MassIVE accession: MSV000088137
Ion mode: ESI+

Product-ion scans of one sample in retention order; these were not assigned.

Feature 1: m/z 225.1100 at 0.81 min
|| m/z || Abundance ||
|| 225.1098 || 999 ||
|| 184.9700 || 118 ||
|| 167.0698 || 78 ||
|| 125.0600 || 80 ||
|| 122.0965 || 155 ||
|| 113.9639 || 117 ||
|| 93.0700 || 84 ||
|| 90.9768 || 117 ||
|| 84.0446 || 80 ||
|| 70.0655 || 107 ||

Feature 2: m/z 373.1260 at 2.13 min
|| m/z || Abundance ||
|| 373.1256 || 999 ||
|| 129.1025 || 103 ||
|| 120.0811 || 72 ||
|| 91.8897 || 82 ||
|| 91.8872 || 70 ||
|| 90.9768 || 71 ||
|| 86.0966 || 156 ||
|| 84.0808 || 76 ||
|| 72.0810 || 139 ||
|| 70.0654 || 114 ||

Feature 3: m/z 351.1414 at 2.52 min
|| m/z || Abundance ||
|| 351.1414 || 999 ||
|| 327.9300 || 10 ||
|| 204.8450 || 9 ||
|| 198.0686 || 7 ||
|| 145.1254 || 8 ||
|| 120.0809 || 12 ||
|| 116.0708 || 11 ||
|| 86.0965 || 20 ||
|| 72.0811 || 9 ||
|| 70.0654 || 24 ||

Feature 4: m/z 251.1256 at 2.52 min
|| m/z || Abundance ||
|| 251.1256 || 999 ||
|| 233.0761 || 51 ||
|| 217.1439 || 85 ||
|| 145.1017 || 53 ||
|| 123.0806 || 93 ||
|| 95.0857 || 106 ||
|| 95.0494 || 56 ||
|| 93.0699 || 59 ||
|| 91.8878 || 54 ||
|| 85.0653 || 51 ||

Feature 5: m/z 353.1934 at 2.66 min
|| m/z || Abundance ||
|| 353.1937 || 999 ||
|| 345.2271 || 51 ||
|| 304.2845 || 48 ||
|| 300.0498 || 45 ||
|| 148.0760 || 48 ||
|| 139.1119 || 60 ||
|| 95.0491 || 52 ||
|| 93.9716 || 49 ||
|| 86.0965 || 49 ||
|| 70.0654 || 96 ||

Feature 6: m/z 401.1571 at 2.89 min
|| m/z || Abundance ||
|| 401.1569 || 999 ||
|| 383.8795 || 72 ||
|| 268.0732 || 65 ||
|| 266.1226 || 69 ||
|| 204.0758 || 73 ||
|| 147.0801 || 65 ||
|| 126.9243 || 64 ||
|| 99.0440 || 65 ||
|| 97.0650 || 77 ||
|| 86.0965 || 108 ||

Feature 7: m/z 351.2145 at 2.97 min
|| m/z || Abundance ||
|| 351.2139 || 999 ||
|| 333.2042 || 80 ||
|| 198.0880 || 39 ||
|| 196.0978 || 39 ||
|| 113.0599 || 42 ||
|| 95.0856 || 51 ||
|| 93.0699 || 46 ||
|| 90.9767 || 70 ||
|| 86.0965 || 44 ||
|| 59.0497 || 44 ||

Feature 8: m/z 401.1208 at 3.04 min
|| m/z || Abundance ||
|| 401.1205 || 999 ||
|| 383.1643 || 93 ||
|| 234.0863 || 79 ||
|| 204.0398 || 97 ||
|| 183.1018 || 73 ||
|| 127.0756 || 75 ||
|| 109.0650 || 67 ||
|| 99.0441 || 105 ||
|| 89.0598 || 103 ||
|| 86.0965 || 68 ||

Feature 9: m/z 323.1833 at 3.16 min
|| m/z || Abundance ||
|| 323.1834 || 999 ||
|| 261.1826 || 65 ||
|| 153.0915 || 67 ||
|| 135.0806 || 103 ||
|| 123.0805 || 64 ||
|| 115.0755 || 121 ||
|| 111.0807 || 89 ||
|| 107.0856 || 73 ||
|| 93.0700 || 86 ||
|| 59.0497 || 97 ||

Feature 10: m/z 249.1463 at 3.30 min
|| m/z || Abundance ||
|| 249.1460 || 999 ||
|| 204.1923 || 67 ||
|| 191.1075 || 90 ||
|| 149.0966 || 115 ||
|| 133.1021 || 71 ||
|| 123.0808 || 98 ||
|| 109.0650 || 89 ||
|| 95.0857 || 86 ||
|| 85.0651 || 70 ||
|| 59.0498 || 83 ||

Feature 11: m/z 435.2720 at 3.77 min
|| m/z || Abundance ||
|| 435.2716 || 999 ||
|| 254.8998 || 56 ||
|| 251.1248 || 48 ||
|| 181.8734 || 49 ||
|| 125.9374 || 58 ||
|| 101.0606 || 53 ||
|| 95.0857 || 52 ||
|| 91.8890 || 70 ||
|| 90.9765 || 109 ||
|| 82.9597 || 48 ||

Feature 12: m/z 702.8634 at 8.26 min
|| m/z || Abundance ||
|| 430.9135 || 12 ||
|| 362.9261 || 110 ||
|| 294.9384 || 31 ||
|| 227.9544 || 31 ||
|| 226.9515 || 999 ||
|| 159.9675 || 23 ||
|| 158.9641 || 683 ||
|| 91.8904 || 11 ||
|| 91.8877 || 24 ||
|| 90.9766 || 624 ||

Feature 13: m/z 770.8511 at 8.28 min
|| m/z || Abundance ||
|| 692.9747 || 42 ||
|| 676.6082 || 38 ||
|| 475.3788 || 39 ||
|| 362.9266 || 115 ||
|| 260.1710 || 34 ||
|| 227.9543 || 36 ||
|| 226.9514 || 999 ||
|| 158.9639 || 521 ||
|| 91.8887 || 160 ||
|| 90.9766 || 550 ||
